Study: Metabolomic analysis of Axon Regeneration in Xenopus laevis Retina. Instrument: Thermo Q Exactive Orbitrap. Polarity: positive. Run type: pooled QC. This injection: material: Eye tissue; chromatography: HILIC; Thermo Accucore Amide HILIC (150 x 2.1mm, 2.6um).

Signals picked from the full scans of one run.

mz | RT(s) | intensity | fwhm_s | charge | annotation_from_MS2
502.2906 | 212 | 1.7e6 | 24 | 1 |
219.1483 | 212 | 1.3e6 | 13 | 1 |
210.1480 | 212 | 8.0e5 | 17 | 1 | C12H20NO2+
880.5087 | 212 | 6.5e5 | 28 | - |
126.1274 | 212 | 4.8e5 | 14 | - |
500.2750 | 214 | 1.7e6 | 27 | 1 | LPE 20:5, C25H42NO7P [M+H]+
141.1381 | 214 | 1.3e6 | 48 | 1 |
528.3065 | 214 | 5.6e5 | 26 | 1 |
83.0606 | 215 | 7.1e7 | 6 | - |
81.0451 | 215 | 1.2e7 | 13 | - |
91.1134 | 215 | 6.5e5 | 29 | - |
83.0606 | 216 | 7.2e7 | 5 | - |
123.0788 | 216 | 4.8e6 | 6 | - |
83.0606 | 217 | 7.2e7 | 4 | - |
524.3691 | 217 | 5.8e5 | 31 | 1 |
152.0561 | 219 | 4.4e6 | 4 | - |
83.0607 | 220 | 7.5e7 | 5 | - |
100.1121 | 220 | 1.8e7 | 12 | - |
95.0605 | 220 | 1.1e7 | 23 | - |
152.0561 | 221 | 5.0e6 | 5 | - |
83.0606 | 223 | 7.7e7 | 5 | - |
82.0529 | 223 | 5.0e6 | 14 | 1 |
94.0653 | 223 | 8.3e5 | 54 | - |
284.3299 | 224 | 5.3e6 | 7 | - | C19H42N+
301.2837 | 224 | 4.9e6 | 22 | - |
545.3410 | 224 | 1.2e6 | 27 | - |
184.0725 | 224 | 7.4e5 | 7 | - |
571.3565 | 224 | 5.4e5 | 26 | 1 |
568.3375 | 227 | 5.2e7 | 26 | 1 | LPC 22:6, C30H50NO7P [M+H]+
522.3533 | 227 | 1.8e7 | 31 | 1 | LPC 18:1, C26H52NO7P [M+H]+
542.3219 | 227 | 4.6e6 | 27 | 1 | LPC 20:5, C28H48NO7P [M+H]+
544.3375 | 227 | 4.0e6 | 26 | - | LPC 20:4, C28H50NO7P [M+H]+
520.3378 | 227 | 1.6e6 | 31 | 1 | LPC 18:2, C26H50NO7P [M+H]+
103.1311 | 227 | 1.2e6 | 38 | - |
570.3532 | 227 | 1.2e6 | 26 | - |
101.1155 | 227 | 1.1e6 | 48 | - |
302.2870 | 227 | 8.3e5 | 29 | - |
546.3532 | 227 | 6.0e5 | 26 | 1 |
202.1792 | 228 | 1.7e6 | 6 | - |
74.0969 | 229 | 5.9e6 | 5 | - |
118.1225 | 229 | 2.6e6 | 12 | - |
83.0606 | 230 | 7.9e7 | 12 | - |
100.1121 | 230 | 1.4e7 | 16 | - |
81.0451 | 230 | 1.2e7 | 15 | 1 |
95.0605 | 232 | 1.1e7 | 16 | - |
113.1072 | 232 | 2.6e6 | 7 | - |
123.0788 | 233 | 4.8e6 | 12 | - |
102.1278 | 234 | 1.6e7 | 6 | 1 |
81.0451 | 234 | 1.1e7 | 5 | - |
83.0606 | 235 | 7.8e7 | 6 | - |
152.0561 | 235 | 7.0e6 | 6 | 1 |
202.1793 | 235 | 5.2e6 | 8 | - |
96.0639 | 235 | 6.5e5 | 69 | - |
102.1278 | 236 | 1.9e7 | 24 | 1 |
496.3377 | 236 | 1.2e7 | 31 | 1 | LPC 16:0, C24H50NO7P [M+H]+
494.3221 | 236 | 1.1e7 | 31 | 1 |
269.0869 | 236 | 7.8e5 | 25 | 1 |
542.2858 | 236 | 4.7e5 | 33 | 1 |
468.3066 | 236 | 4.7e5 | 24 | - | LPC 14:0, C22H46NO7P [M+H]+
81.0451 | 237 | 1.2e7 | 4 | - |
210.1328 | 237 | 3.3e6 | 7 | - |
158.1534 | 237 | 1.8e6 | 20 | 1 |
83.0607 | 238 | 7.8e7 | 7 | - |
118.1225 | 238 | 5.9e6 | 9 | - |
82.0529 | 238 | 5.2e6 | 12 | 1 |
113.1072 | 238 | 4.2e6 | 7 | - |
202.1793 | 240 | 9.0e6 | 5 | - |
74.0969 | 241 | 9.6e6 | 8 | - |
102.1278 | 242 | 1.7e7 | 9 | - |
95.0605 | 243 | 1.1e7 | 18 | - |
100.1122 | 243 | 9.8e6 | 14 | - |
123.0788 | 243 | 4.6e6 | 8 | - |
102.0914 | 243 | 2.8e6 | 58 | - |
202.1793 | 245 | 1.4e7 | 12 | 1 |
210.1327 | 245 | 1.2e7 | 8 | 1 |
118.1225 | 245 | 9.7e6 | 4 | - |
284.3300 | 245 | 7.4e6 | 35 | - | C19H42N+
246.2054 | 245 | 1.1e6 | 17 | 1 | C13H28NO3+
626.3903 | 245 | 9.6e5 | 8 | 1 |
295.1277 | 245 | 5.6e5 | 17 | - |
83.0607 | 246 | 7.2e7 | 12 | 1 |
571.2838 | 246 | 2.0e6 | 21 | - |
81.0451 | 247 | 1.1e7 | 15 | - |
80.0499 | 247 | 9.1e5 | 44 | 1 |
91.1134 | 247 | 8.3e5 | 53 | - |
72.0812 | 247 | 7.0e5 | 85 | - |
74.0968 | 249 | 1.2e7 | 10 | - |
88.0759 | 249 | 3.0e6 | 9 | - |
102.1278 | 250 | 1.4e7 | 11 | - |
113.1072 | 250 | 1.0e7 | 9 | - |
83.0607 | 251 | 6.3e7 | 5 | 1 |
102.1278 | 251 | 1.6e7 | 4 | - |
118.1225 | 251 | 1.1e7 | 21 | 1 |
570.2804 | 251 | 6.3e6 | 21 | - |
153.0896 | 251 | 2.4e6 | 15 | 1 |
111.0916 | 251 | 1.8e6 | 28 | 1 |
86.0967 | 251 | 1.4e6 | 10 | 1 |
97.0762 | 251 | 9.6e5 | 33 | 1 |
129.1019 | 251 | 7.7e5 | 43 | - |
254.1587 | 251 | 6.3e5 | 26 | - | C10H24NO6+
141.1017 | 251 | 5.1e5 | 34 | - |
117.1133 | 251 | 4.8e5 | 18 | - | C4H13N4+
83.0606 | 252 | 5.8e7 | 7 | 1 |
74.0969 | 252 | 2.2e7 | 10 | - |
83.0607 | 254 | 6.4e7 | 5 | 1 |
210.1328 | 254 | 2.0e7 | 9 | 1 |
81.0451 | 254 | 9.8e6 | 5 | - |
95.0606 | 254 | 9.0e6 | 6 | - |
83.0607 | 256 | 6.8e7 | 4 | - |
81.0451 | 256 | 1.1e7 | 11 | - |
202.1794 | 256 | 9.5e6 | 8 | - |
81.0451 | 258 | 1.2e7 | 5 | - |
82.0529 | 258 | 5.0e6 | 17 | 1 |
95.0242 | 258 | 6.4e5 | 107 | - |
83.0607 | 259 | 6.2e7 | 9 | - |
113.1073 | 259 | 9.3e6 | 9 | 1 |
100.1122 | 259 | 5.4e6 | 10 | - |
211.1362 | 259 | 2.4e6 | 16 | 1 |
135.0913 | 259 | 1.8e6 | 13 | 1 |
337.1449 | 259 | 1.3e6 | 21 | 1 |
125.1071 | 259 | 9.7e5 | 39 | 1 |
521.3331 | 259 | 6.6e5 | 9 | 1 |
168.1125 | 259 | 6.1e5 | 32 | - | C8H14N3O+
485.3565 | 259 | 5.0e5 | 11 | 1 |
74.0969 | 261 | 2.3e7 | 5 | - |
88.0760 | 261 | 4.4e6 | 17 | - |
104.1070 | 261 | 3.6e6 | 5 | - |
208.1173 | 262 | 6.0e5 | 25 | - |
74.0969 | 263 | 1.7e7 | 8 | - |
81.0451 | 263 | 1.1e7 | 9 | - |
97.0398 | 263 | 3.2e6 | 104 | - |
74.0969 | 264 | 1.6e7 | 7 | - |
83.0607 | 265 | 6.2e7 | 10 | 1 |
210.1329 | 265 | 1.6e7 | 5 | - |
95.0606 | 267 | 1.0e7 | 8 | - |
102.1278 | 267 | 4.9e6 | 8 | - |
118.1225 | 267 | 4.6e6 | 8 | - |
123.0789 | 267 | 4.6e6 | 27 | - |
138.0657 | 267 | 1.4e6 | 109 | - |
250.2003 | 267 | 4.9e5 | 67 | - |
100.1123 | 268 | 3.4e6 | 5 | - |
222.1692 | 268 | 6.1e5 | 51 | - |
102.0550 | 270 | 4.2e6 | 52 | - |
83.0607 | 271 | 6.0e7 | 4 | - |
74.0969 | 271 | 2.4e7 | 9 | 1 |
113.1073 | 271 | 6.8e6 | 5 | - |
166.0857 | 271 | 2.1e6 | 3 | 1 |
205.0965 | 271 | 1.1e6 | 4 | - |
241.0487 | 271 | 8.7e5 | 25 | - |
332.3299 | 271 | 6.7e5 | 4 | - |
181.0278 | 271 | 4.5e5 | 19 | - |
304.2987 | 271 | 4.4e5 | 4 | - |
102.1278 | 272 | 3.1e6 | 4 | - |
75.1002 | 272 | 1.2e6 | 48 | - |
196.0033 | 272 | 9.5e5 | 5 | 1 |
134.1172 | 272 | 5.2e5 | 5 | - |
74.0969 | 273 | 1.8e7 | 6 | 1 |
81.0452 | 273 | 8.3e6 | 6 | - |
83.0608 | 274 | 7.0e7 | 5 | 1 |
95.0606 | 274 | 1.1e7 | 7 | - |
87.0920 | 274 | 1.9e6 | 5 | - |
90.0916 | 274 | 8.3e5 | 46 | 1 |
106.0863 | 274 | 7.8e5 | 14 | - |
82.0655 | 274 | 4.8e5 | 23 | - |
74.0969 | 276 | 1.7e7 | 4 | 1 |
104.1070 | 277 | 1.3e8 | 5 | 1 |
83.0607 | 277 | 5.4e7 | 7 | 1 |
95.0606 | 277 | 8.2e6 | 7 | - |
104.1070 | 278 | 2.2e8 | 5 | 1 |
284.3301 | 278 | 4.3e6 | 6 | - |
166.0857 | 278 | 3.0e6 | 6 | 1 |
323.2238 | 278 | 1.4e6 | 7 | 1 |
205.0965 | 278 | 5.6e5 | 7 | - |
135.0913 | 278 | 4.9e5 | 6 | - |
104.1070 | 279 | 3.3e8 | 5 | 1 |
74.0969 | 279 | 2.1e7 | 5 | - |
105.1041 | 279 | 1.2e6 | 13 | 1 |
116.1069 | 279 | 6.8e5 | 30 | 1 |
83.0607 | 281 | 4.2e7 | 4 | - |
105.1103 | 281 | 8.8e6 | 4 | 1 |
83.0607 | 283 | 4.3e7 | 5 | - |
105.1103 | 283 | 1.7e7 | 7 | - |
104.1090 | 283 | 2.0e6 | 3 | - |
132.1016 | 283 | 1.9e6 | 7 | - |
104.0784 | 283 | 5.2e5 | 3 | 1 |
104.1353 | 283 | 4.5e5 | 14 | - |
104.0963 | 283 | 4.5e5 | 8 | - |
138.1216 | 284 | 1.7e6 | 5 | - |
104.1059 | 285 | 4.5e6 | 4 | - |
97.0398 | 285 | 2.5e6 | 11 | - |
202.1794 | 285 | 1.1e6 | 7 | - |
83.0607 | 286 | 4.8e7 | 4 | - |
95.0606 | 286 | 7.7e6 | 11 | - |
79.9901 | 286 | 5.2e5 | 32 | - |
104.1070 | 287 | 3.5e8 | 5 | 1 |
74.0969 | 287 | 2.5e7 | 10 | 1 |
105.0424 | 287 | 2.0e6 | 34 | 1 |
196.0033 | 287 | 4.5e5 | 10 | - |
83.0607 | 288 | 5.6e7 | 5 | - |
87.0920 | 288 | 2.6e6 | 6 | 1 |
104.1070 | 289 | 3.6e8 | 4 | 1 |
74.0969 | 289 | 2.9e7 | 7 | 1 |
138.1216 | 289 | 5.5e6 | 5 | - |
105.1041 | 289 | 1.2e6 | 3 | - |
83.0608 | 291 | 3.9e7 | 4 | - |
81.0451 | 292 | 5.9e6 | 3 | - |
144.9817 | 292 | 8.7e5 | 19 | 1 |
138.1215 | 294 | 1.6e7 | 6 | 1 |
81.0451 | 294 | 4.9e6 | 3 | - |
132.1015 | 294 | 3.9e6 | 3 | 1 |
105.0423 | 294 | 3.2e6 | 6 | 1 |
106.0862 | 294 | 1.9e6 | 18 | - |
137.1183 | 294 | 6.7e5 | 4 | 1 |
74.0969 | 296 | 5.5e6 | 5 | - |
95.0606 | 296 | 2.1e6 | 6 | - |
81.0451 | 296 | 2.0e6 | 4 | - |
104.1068 | 297 | 1.5e8 | 3 | 1 |
210.1327 | 297 | 2.9e6 | 3 | - |
74.0969 | 297 | 2.9e6 | 3 | - |
104.1069 | 298 | 3.8e7 | 4 | 1 |
79.9900 | 298 | 1.2e6 | 3 | - |
104.1068 | 299 | 1.5e8 | 5 | 1 |
105.1102 | 299 | 8.0e6 | 3 | - |
95.0605 | 299 | 3.4e6 | 7 | - |
102.1278 | 299 | 2.6e6 | 9 | - |
232.1144 | 299 | 4.9e5 | 5 | 1 |
132.1014 | 300 | 1.5e6 | 5 | - |
74.0970 | 301 | 7.0e5 | 5 | - |
74.0969 | 302 | 3.1e6 | 6 | - |
79.9901 | 303 | 1.5e6 | 2 | 1 |
104.1069 | 303 | 2.9e7 | 2 | - |
138.1214 | 303 | 5.7e6 | 5 | - |
74.0968 | 303 | 3.7e6 | 6 | - |
123.0788 | 303 | 5.8e5 | 5 | - |
203.2222 | 303 | 4.4e5 | 3 | 1 |
104.1070 | 304 | 1.1e7 | 3 | - |
83.0607 | 304 | 4.7e6 | 4 | - |
105.0423 | 304 | 2.6e6 | 3 | - |
81.0451 | 304 | 9.2e5 | 8 | - |
83.0607 | 305 | 4.1e6 | 7 | - |
104.1067 | 306 | 4.9e7 | 2 | 1 |
138.1213 | 306 | 4.8e6 | 7 | - |
104.1066 | 307 | 5.7e7 | 3 | 1 |
83.0607 | 309 | 4.9e6 | 6 | - |
74.0969 | 309 | 3.6e6 | 4 | - |
79.9901 | 309 | 2.1e6 | 7 | - |
104.1069 | 309 | 2.6e7 | 3 | - |
74.0967 | 309 | 4.7e6 | 5 | - |
138.1214 | 309 | 3.3e6 | 4 | - |
144.9816 | 309 | 6.1e5 | 14 | - |
90.9768 | 309 | 5.4e5 | 2 | - |
132.1014 | 309 | 5.2e5 | 4 | - |
105.0423 | 311 | 4.1e6 | 3 | - |
74.0969 | 311 | 1.7e6 | 2 | 1 |
79.9901 | 311 | 1.2e6 | 5 | - |
83.0607 | 311 | 1.0e6 | 2 | - |
104.1067 | 312 | 4.8e7 | 4 | 1 |
74.0968 | 312 | 4.6e6 | 6 | 1 |
102.1278 | 312 | 1.0e6 | 7 | - |
105.0424 | 313 | 3.3e6 | 6 | - |
284.3298 | 314 | 1.5e6 | 5 | 1 |
166.1067 | 314 | 4.8e5 | 7 | - |
74.0968 | 315 | 5.0e6 | 4 | 1 |
113.1071 | 315 | 6.7e5 | 6 | 1 |
226.9505 | 315 | 5.4e5 | 5 | - |
104.1068 | 316 | 3.5e7 | 3 | 1 |
74.0968 | 316 | 5.3e6 | 3 | 1 |
90.9768 | 316 | 1.1e6 | 5 | 1 |
138.1214 | 316 | 1.1e6 | 4 | - |
158.9634 | 316 | 4.7e5 | 5 | - |
104.1069 | 317 | 7.0e6 | 4 | - |
105.0424 | 317 | 1.7e6 | 6 | - |
105.0423 | 319 | 2.5e6 | 9 | - |
74.0969 | 319 | 5.1e6 | 6 | 1 |
105.1104 | 319 | 1.2e6 | 3 | 1 |
105.1103 | 320 | 1.2e6 | 3 | 1 |
90.9769 | 320 | 6.1e5 | 2 | - |
226.9506 | 320 | 4.7e5 | 3 | 1 |
104.1070 | 321 | 2.7e7 | 2 | 1 |
74.0968 | 321 | 5.5e6 | 2 | 1 |
105.0422 | 321 | 8.7e5 | 2 | - |
105.0423 | 322 | 4.0e6 | 4 | 1 |
83.0607 | 322 | 4.4e5 | 3 | - |
104.1070 | 322 | 7.8e6 | 4 | - |
105.0423 | 323 | 3.3e6 | 8 | 1 |
104.1070 | 328 | 9.6e6 | 4 | 1 |
104.1071 | 344 | 4.7e5 | 3 | - |
104.1071 | 351 | 6.1e5 | 3 | - |
104.1071 | 354 | 8.7e5 | 5 | 1 |
105.0424 | 354 | 6.7e5 | 5 | 1 |
104.1071 | 358 | 5.9e5 | 5 | 1 |
104.1071 | 378 | 8.9e5 | 3 | 1 |
104.1071 | 380 | 1.3e6 | 3 | 1 |
105.0424 | 380 | 5.7e5 | 3 | 1 |
284.3301 | 394 | 4.9e5 | 2 | 1 | C19H42N+
104.1071 | 396 | 9.5e5 | 3 | 1 |
104.1070 | 397 | 2.3e6 | 3 | 1 |
105.0424 | 397 | 1.1e6 | 4 | 1 |
104.1071 | 413 | 1.2e6 | 5 | 1 |
104.1071 | 414 | 1.1e6 | 2 | 1 |
105.0424 | 414 | 6.7e5 | 3 | 1 |
104.1071 | 424 | 1.4e6 | 2 | - |
104.1071 | 425 | 2.0e6 | 6 | - |
105.0424 | 425 | 8.7e5 | 2 | 1 |
104.1071 | 427 | 1.1e6 | 5 | - |
104.1070 | 429 | 1.8e6 | 6 | - |
105.0423 | 429 | 7.5e5 | 3 | - |
104.1070 | 431 | 9.2e5 | 3 | 1 |
104.1071 | 433 | 1.5e6 | 5 | 1 |
105.0424 | 433 | 7.0e5 | 5 | 1 |
104.1071 | 442 | 1.7e6 | 3 | 1 |
105.0424 | 442 | 8.7e5 | 3 | 1 |
104.1071 | 459 | 1.5e6 | 6 | 1 |
104.1071 | 461 | 1.2e6 | 5 | 1 |
104.1071 | 467 | 9.1e5 | 5 | 1 |
105.0424 | 467 | 4.5e5 | 4 | - |
105.0424 | 472 | 6.6e5 | 7 | 1 |
104.1071 | 472 | 5.7e5 | 4 | 1 |
104.1071 | 473 | 1.2e6 | 5 | 1 |
104.1071 | 494 | 8.3e5 | 4 | - |
104.1071 | 521 | 8.2e5 | 4 | 1 |
105.0424 | 521 | 6.0e5 | 4 | 1 |
104.1071 | 525 | 1.0e6 | 6 | 1 |
104.1071 | 530 | 7.1e5 | 2 | - |
105.0424 | 530 | 4.4e5 | 3 | - |
104.1071 | 532 | 9.6e5 | 5 | 1 |
105.0424 | 532 | 7.1e5 | 6 | - |
104.1071 | 533 | 1.2e6 | 3 | 1 |
104.1071 | 554 | 5.9e5 | 5 | - |
105.0424 | 554 | 5.3e5 | 5 | - |
104.1071 | 581 | 1.2e6 | 3 | 1 |
105.0424 | 603 | 6.0e5 | 3 | 1 |
105.0424 | 612 | 9.1e5 | 3 | 1 |
104.1071 | 612 | 9.1e5 | 3 | 1 |
113.1073 | 702 | 4.8e5 | 5 | 1 |
104.1071 | 705 | 1.2e6 | 3 | - |
105.0424 | 705 | 8.2e5 | 3 | - |
74.0969 | 714 | 1.3e6 | 3 | 1 |
104.1071 | 715 | 1.6e6 | 3 | 1 |
104.1071 | 716 | 3.1e6 | 3 | 1 |
74.0969 | 716 | 1.4e6 | 4 | 1 |
105.0424 | 716 | 1.2e6 | 2 | 1 |
102.0914 | 716 | 7.7e5 | 3 | 1 |
104.1071 | 716 | 3.7e6 | 3 | 1 |
284.3301 | 717 | 6.9e5 | 5 | 1 |
74.0969 | 720 | 1.5e6 | 4 | 1 |
284.3301 | 721 | 6.7e5 | 4 | - |
104.1071 | 724 | 1.0e6 | 5 | - |
74.0969 | 724 | 6.7e5 | 3 | - |
284.3302 | 726 | 6.1e5 | 3 | - |
104.1071 | 733 | 4.3e6 | 5 | 1 |
284.3301 | 735 | 6.7e5 | 4 | 1 |
104.1071 | 735 | 2.0e6 | 6 | - |
104.1070 | 742 | 4.5e6 | 4 | 1 |
74.0969 | 742 | 1.8e6 | 6 | 1 |
284.3302 | 743 | 1.4e6 | 3 | 1 |
104.1071 | 744 | 1.6e6 | 5 | - |
74.0969 | 744 | 8.3e5 | 2 | 1 |
104.1071 | 745 | 4.4e6 | 5 | 1 |
104.1071 | 747 | 4.3e6 | 6 | 1 |
105.0424 | 747 | 9.7e5 | 3 | 1 |
104.1071 | 749 | 6.1e5 | 3 | - |
74.0969 | 749 | 4.4e5 | 4 | 1 |
284.3302 | 754 | 1.7e6 | 5 | 1 |
104.1071 | 755 | 4.0e6 | 4 | 1 |
104.1071 | 755 | 1.9e6 | 7 | 1 |
74.0969 | 758 | 6.1e5 | 8 | - |
104.1070 | 762 | 8.2e6 | 6 | 1 |
284.3300 | 762 | 1.2e6 | 5 | 1 |
105.1103 | 762 | 4.3e5 | 3 | 1 |
74.0969 | 764 | 1.6e6 | 3 | 1 |
74.0969 | 765 | 1.6e6 | 4 | - |
104.1070 | 770 | 1.8e6 | 5 | 1 |
104.1070 | 772 | 6.0e6 | 3 | 1 |
104.1070 | 774 | 1.0e7 | 7 | - |
74.0969 | 774 | 3.1e6 | 7 | 1 |
102.0915 | 774 | 1.7e6 | 8 | 1 |
86.0967 | 774 | 1.4e6 | 5 | 1 |
104.1070 | 776 | 2.6e6 | 3 | 1 |
74.0969 | 776 | 9.3e5 | 4 | - |
105.0423 | 777 | 7.7e5 | 6 | - |
284.3300 | 778 | 1.6e6 | 6 | 1 |
105.0423 | 778 | 6.9e5 | 5 | - |
74.0968 | 780 | 2.2e6 | 5 | - |
102.0915 | 780 | 1.0e6 | 6 | - |
74.0969 | 781 | 1.3e6 | 4 | - |
86.0967 | 781 | 6.8e5 | 7 | - |
104.1071 | 784 | 3.9e6 | 6 | 1 |
104.1070 | 785 | 3.8e6 | 3 | 1 |
74.0969 | 785 | 1.2e6 | 3 | - |
102.0914 | 785 | 6.6e5 | 3 | - |
104.1070 | 789 | 6.6e6 | 3 | - |
74.0969 | 789 | 2.2e6 | 4 | 1 |
284.3301 | 794 | 1.8e6 | 3 | 1 | C19H42N+
104.1071 | 796 | 6.7e5 | 3 | - |
104.1070 | 798 | 1.1e6 | 5 | - |
284.3301 | 799 | 1.5e6 | 6 | 1 | C19H42N+
104.1070 | 801 | 6.9e6 | 3 | 1 |
74.0969 | 801 | 2.0e6 | 4 | 1 |
104.1070 | 801 | 1.0e7 | 3 | 1 |
